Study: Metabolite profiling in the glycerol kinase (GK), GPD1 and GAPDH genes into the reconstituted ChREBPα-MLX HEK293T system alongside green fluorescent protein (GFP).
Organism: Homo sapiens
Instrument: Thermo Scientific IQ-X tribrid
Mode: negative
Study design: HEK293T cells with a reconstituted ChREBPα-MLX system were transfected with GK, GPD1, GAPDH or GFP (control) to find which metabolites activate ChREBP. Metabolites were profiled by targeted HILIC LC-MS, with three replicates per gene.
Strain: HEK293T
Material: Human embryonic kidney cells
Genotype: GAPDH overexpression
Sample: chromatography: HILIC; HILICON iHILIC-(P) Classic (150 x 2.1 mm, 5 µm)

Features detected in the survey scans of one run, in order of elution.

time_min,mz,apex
8.62,141.019,3.2e4
8.62,159.030,3.1e4
8.62,125.024,2.9e4
8.62,643.951,2.6e4
8.62,198.918,2.5e4
8.62,217.030,2.4e4
8.62,359.119,2.3e4
8.62,659.931,2.2e4
8.62,106.505,2.2e4
8.62,230.991,1.8e4
8.62,283.511,1.7e4
8.62,106.507,1.7e4
8.62,760.086,1.7e4
8.62,225.062,1.4e4
8.62,629.961,1.2e4
8.64,231.027,8.6e4
8.64,853.050,5.9e4
8.64,207.044,4.6e4
8.64,72.993,4.1e4
8.64,561.954,2.9e4
8.64,329.004,2.8e4
8.64,99.009,2.8e4
8.64,140.012,2.7e4
8.64,545.981,2.6e4
8.64,159.011,2.2e4
8.64,290.967,2.1e4
8.64,205.052,2.1e4
8.64,299.015,2.0e4
8.64,78.956,1.9e4
8.64,294.994,1.6e4
8.64,214.892,1.4e4
8.64,447.990,1.3e4
8.64,545.966,1.2e4
8.64,201.038,1.2e4
8.67,321.063,1.1e5
8.67,238.977,7.7e4
8.67,326.989,7.6e4
8.67,320.067,2.7e4
8.67,237.981,2.6e4
8.67,463.978,1.6e4
8.67,314.989,1.1e4
8.69,371.019,3.4e4
8.72,203.067,1.9e5
8.72,261.109,6.3e4
8.72,268.997,3.2e4
8.72,118.952,2.7e4
8.72,302.979,2.4e4
8.72,243.098,1.8e4
8.72,198.992,1.5e4
8.72,185.057,1.5e4
8.72,310.998,1.4e4
8.72,182.997,1.3e4
8.72,136.962,1.2e4
8.75,266.968,9.7e4
8.75,216.981,8.2e4
8.75,196.895,7.7e4
8.75,265.148,7.0e4
8.75,322.044,6.1e4
8.75,149.009,5.9e4
8.75,134.925,3.0e4
8.75,96.960,2.6e4
8.75,463.168,1.4e4
8.77,202.072,1.9e5
8.77,228.051,1.4e5
8.77,338.989,6.4e4
8.77,200.986,2.9e4
8.77,416.060,2.3e4
8.77,303.048,2.2e4
8.77,122.976,1.8e4
8.77,167.997,1.2e4
8.77,190.018,1.1e4
8.80,158.082,1.7e5
8.80,356.999,1.5e5
8.80,519.051,9.5e4
8.80,429.020,9.2e4
8.80,485.101,4.1e4
8.80,80.965,3.9e4
8.80,506.091,2.8e4
8.80,268.916,1.7e4
8.80,358.947,1.7e4
8.80,164.986,1.4e4
8.80,140.072,1.4e4
8.80,317.058,1.3e4
8.82,383.113,1.1e5
8.82,124.007,4.3e4
8.82,119.054,1.5e4
8.82,244.059,1.3e4
8.82,339.123,1.3e4
8.85,226.996,6.4e4
8.85,225.985,3.1e4
8.85,261.038,2.7e4
8.85,148.044,2.3e4
8.85,266.088,2.2e4
8.85,275.088,1.4e4
8.88,168.981,8.1e4
8.88,426.010,2.2e4
8.90,145.062,6.9e4
8.90,454.571,6.4e4
8.90,147.030,4.8e4
8.90,241.012,3.8e4
8.90,910.149,2.1e4
8.90,382.550,1.6e4
8.90,171.041,1.5e4
8.90,348.087,1.5e4
8.90,286.015,1.4e4
8.93,174.041,1.5e5
8.93,243.042,9.6e4
8.93,259.016,9.5e4
8.93,179.020,8.3e4
8.93,449.152,7.0e4
8.93,481.085,5.1e4
8.93,356.993,3.7e4
8.93,341.019,3.5e4
8.93,465.109,3.3e4
8.93,86.025,2.6e4
8.93,144.067,1.5e4
8.93,443.127,1.4e4
8.93,236.988,1.3e4
8.95,308.099,1.5e5
8.95,535.037,4.7e4
8.95,188.056,4.5e4
8.95,391.058,3.9e4
8.95,445.053,2.3e4
8.95,287.995,2.1e4
8.95,161.009,1.4e4
8.95,358.126,1.3e4
8.95,260.125,1.3e4
8.98,270.038,6.8e4
8.98,478.096,6.1e4
8.98,476.074,2.1e4
8.98,258.038,1.9e4
8.98,274.141,1.8e4
9.00,241.059,1.5e5
9.00,246.968,1.0e5
9.00,489.993,8.7e4
9.00,150.980,5.5e4
9.00,228.957,3.0e4
9.00,324.945,2.7e4
9.00,429.020,2.5e4
9.00,511.962,2.0e4
9.00,116.900,1.2e4
9.03,325.071,6.0e4
9.03,268.916,5.7e4
9.03,380.945,2.5e4
9.03,398.955,2.4e4
9.03,266.967,2.1e4
9.03,459.031,2.0e4
9.06,282.020,2.0e5
9.06,319.043,1.2e5
9.06,345.034,9.6e4
9.06,603.003,6.1e4
9.06,587.029,4.3e4
9.06,700.980,2.7e4
9.06,435.145,2.6e4
9.06,591.043,2.0e4
9.06,685.006,1.7e4
9.06,141.261,1.6e4
9.06,141.265,1.4e4
9.08,265.148,9.2e4
9.08,200.986,4.1e4
9.08,196.895,3.9e4
9.08,565.088,2.0e4
9.08,669.021,1.3e4
9.11,250.972,2.8e4
9.11,441.191,2.5e4
9.11,158.009,2.0e4
9.14,209.030,8.9e4
9.14,502.951,3.9e4
9.14,150.971,2.5e4
9.14,401.015,1.4e4
9.16,118.999,1.8e5
9.16,316.026,6.2e4
9.16,85.029,2.4e4
9.16,134.895,1.7e4
9.19,75.009,4.6e4
9.19,386.016,1.5e4
9.21,76.970,1.6e5
9.21,101.024,1.4e5
9.21,116.960,1.3e5
9.21,112.986,1.3e5
9.21,98.967,9.8e4
9.21,102.020,7.6e4
9.21,80.965,6.7e4
9.21,102.056,6.4e4
9.21,289.115,3.4e4
9.21,172.958,2.1e4
9.21,103.999,2.0e4
9.21,149.994,1.2e4
9.24,362.050,1.9e5
9.24,191.020,1.3e5
9.24,205.035,7.8e4
9.24,154.965,5.9e4
9.24,194.906,4.8e4
9.24,89.028,4.7e4
9.24,165.019,4.2e4
9.24,100.986,3.9e4
9.24,114.020,2.9e4
9.24,116.929,1.8e4
9.24,330.059,1.5e4
9.24,305.045,1.5e4
9.27,536.068,5.5e4
9.27,95.980,3.6e4
9.27,170.996,2.9e4
9.27,479.091,2.8e4
9.27,424.076,2.3e4
9.27,116.900,1.5e4
9.27,347.109,1.4e4
9.27,309.076,1.3e4
9.29,332.110,1.6e4
9.29,360.105,1.1e4
9.29,357.070,1.1e4
9.32,545.007,1.2e5
9.32,371.925,4.5e4
9.32,676.001,3.4e4
9.32,441.998,2.5e4
9.32,369.977,2.5e4
9.32,440.950,1.9e4
9.32,309.956,1.8e4
9.32,349.977,1.5e4
9.32,293.982,1.3e4
9.32,592.050,1.2e4
9.32,538.155,1.2e4
9.32,424.977,1.1e4
9.34,532.029,8.7e4
9.34,250.973,5.1e4
9.34,219.563,4.7e4
9.34,440.132,3.8e4
9.34,663.024,3.8e4
9.34,425.080,3.3e4
9.34,356.999,2.9e4
9.34,194.022,2.7e4
9.34,323.028,2.0e4
9.34,480.972,1.8e4
9.34,358.947,1.5e4
9.34,200.994,1.2e4
9.37,131.046,1.4e5
9.37,519.052,4.6e4
9.37,152.002,2.9e4
9.37,199.001,2.1e4
9.40,325.071,9.0e4
9.40,275.088,7.3e4
9.40,465.476,2.4e4
9.40,96.973,2.2e4
9.40,787.988,2.2e4
9.40,766.018,1.9e4
9.40,262.963,1.8e4
9.40,112.055,1.4e4
9.42,317.099,1.8e5
9.42,209.030,1.2e5
9.42,308.978,9.8e4
9.42,89.027,9.7e4
9.42,333.094,3.9e4
9.42,128.040,1.4e4
9.42,652.170,1.2e4
9.45,252.490,1.2e5
9.45,138.971,1.1e5
9.45,263.488,4.7e4
9.45,211.001,4.4e4
9.45,263.492,3.8e4
9.45,126.499,3.4e4
9.45,565.960,2.7e4
9.45,505.930,2.0e4
9.45,131.992,1.7e4
9.45,506.057,1.6e4
9.45,286.976,1.5e4
9.45,325.582,1.4e4
9.45,252.992,1.2e4
9.45,88.042,1.1e4
9.47,770.470,1.6e5
9.47,543.938,1.5e5
9.47,535.948,1.3e5
9.47,90.971,1.3e5
9.47,524.961,1.1e5
9.47,281.463,1.1e5
9.47,285.977,1.1e5
9.47,271.464,1.1e5
9.47,625.934,8.6e4
9.47,264.976,8.6e4
9.47,74.994,8.4e4
9.47,293.486,7.8e4
9.47,792.440,7.6e4
9.47,308.491,5.8e4
9.47,282.462,5.1e4
9.47,563.934,5.0e4
9.47,567.937,4.4e4
9.47,126.496,4.1e4
9.47,127.051,4.0e4
9.47,565.913,3.9e4
9.47,561.945,3.7e4
9.47,538.944,3.6e4
9.47,546.934,3.5e4
9.47,789.445,3.1e4
9.47,549.939,3.0e4
9.47,576.946,3.0e4
9.47,617.989,2.8e4
9.47,276.981,2.8e4
9.47,278.871,2.6e4
9.47,158.925,2.6e4
9.47,312.464,2.5e4
9.47,292.967,2.4e4
9.47,586.941,2.2e4
9.47,99.989,2.2e4
9.47,96.977,2.1e4
9.47,583.915,2.1e4
9.47,93.034,2.1e4
9.47,800.432,2.0e4
9.47,131.989,2.0e4
9.47,260.862,2.0e4
9.47,91.040,1.9e4
9.47,73.029,1.8e4
9.47,117.004,1.8e4
9.47,547.934,1.8e4
9.47,559.907,1.8e4
9.47,128.038,1.8e4
9.47,279.450,1.8e4
9.47,370.934,1.7e4
9.47,97.041,1.7e4
9.47,180.066,1.7e4
9.47,311.469,1.6e4
9.47,94.030,1.6e4
9.47,271.965,1.6e4
9.47,574.960,1.6e4
9.47,603.959,1.4e4
9.47,156.066,1.3e4
9.47,274.460,1.2e4
9.50,393.072,1.4e5
9.50,116.072,1.2e5
9.50,126.031,4.6e4
9.50,111.020,3.8e4
9.50,85.004,3.6e4
9.50,135.045,2.9e4
9.50,84.009,2.5e4
9.50,88.004,2.4e4
9.50,190.035,2.3e4
9.50,476.990,1.4e4
9.50,72.009,1.1e4
9.52,146.046,1.2e5
9.52,96.009,7.0e4
9.52,346.056,5.8e4
9.52,349.054,4.4e4
9.52,415.520,2.5e4
9.52,832.049,2.2e4
9.52,609.087,2.1e4
9.52,75.772,1.9e4
9.52,713.951,1.7e4
9.52,75.771,1.6e4
9.52,116.900,1.6e4
9.52,103.040,1.4e4
9.52,200.056,1.4e4
9.52,513.974,1.3e4
9.52,114.058,1.3e4
9.52,145.050,1.2e4
9.52,321.076,1.1e4
9.55,96.960,1.5e5
9.55,151.038,1.2e5
9.55,130.033,1.0e5
9.55,607.173,5.4e4
9.55,226.942,4.9e4
9.55,288.959,4.4e4
9.55,302.010,2.2e4
9.55,108.038,1.3e4
9.57,236.023,1.8e5
9.57,125.024,5.8e4
9.57,569.238,4.8e4
9.57,289.995,4.6e4
9.57,210.972,3.3e4
9.57,187.025,2.6e4
9.57,105.019,2.3e4
9.57,166.975,1.9e4
9.57,218.013,1.6e4
9.57,341.039,1.4e4
9.57,99.045,1.3e4
9.60,338.066,2.9e4
9.60,284.911,2.6e4
9.60,244.997,1.9e4
9.60,332.021,1.3e4
9.60,194.906,1.3e4
9.62,742.068,1.4e5
9.62,98.967,8.7e4
9.62,96.965,5.4e4
9.62,309.506,3.2e4
9.62,620.020,2.0e4
9.62,852.107,1.8e4
9.62,103.999,1.5e4
9.62,356.990,1.5e4
9.62,266.958,1.5e4
9.62,403.555,1.4e4
9.62,382.550,1.3e4
9.65,79.957,1.6e5
9.65,174.937,7.5e4
9.65,97.959,5.4e4
9.65,194.917,3.4e4
9.65,840.036,1.4e4
9.67,195.927,7.5e4
9.67,96.964,6.3e4
9.67,232.883,5.8e4
9.67,176.917,5.6e4
9.67,134.916,4.8e4
9.67,216.909,4.3e4
9.67,643.116,4.0e4
